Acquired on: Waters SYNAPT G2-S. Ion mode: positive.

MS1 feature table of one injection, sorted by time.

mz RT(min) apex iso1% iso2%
241.019 10.04 5.1e2 - -
691.987 10.04 5.1e2 92 -
625.954 10.06 5.1e2 - -
633.970 10.06 4.8e2 92 -
389.115 10.08 2.0e3 29 25
152.037 10.08 7.2e2 - -
506.011 10.08 6.6e2 - -
158.093 10.10 1.1e3 - -
507.007 10.10 6.0e2 - -
721.004 10.11 1.2e3 - -
624.952 10.11 9.7e2 - -
276.041 10.11 6.5e2 - -
625.019 10.11 4.9e2 - -
720.010 10.13 7.7e2 - -
658.986 10.13 6.7e2 - -
756.959 10.13 5.8e2 - -
197.029 10.13 5.4e2 - -
426.975 10.13 5.2e2 - -
148.024 10.15 1.1e3 - -
432.926 10.15 8.5e2 - -
125.008 10.15 7.8e2 - -
185.042 10.15 7.6e2 - -
196.993 10.15 7.3e2 - -
196.011 10.15 5.8e2 - -
168.051 10.15 5.0e2 - -
141.040 10.16 1.8e3 18 -
257.031 10.16 1.3e3 - -
195.014 10.16 1.3e3 - -
741.971 10.16 1.2e3 - -
298.992 10.16 8.7e2 - -
685.213 10.16 6.4e2 - -
412.987 10.16 6.0e2 - -
149.025 10.16 5.9e2 - -
681.495 10.16 5.2e2 98 -
410.990 10.18 1.6e3 - -
838.029 10.18 9.2e2 - -
463.068 10.18 8.3e2 - -
258.028 10.18 7.7e2 - -
450.980 10.18 6.3e2 - -
505.123 10.18 6.3e2 - -
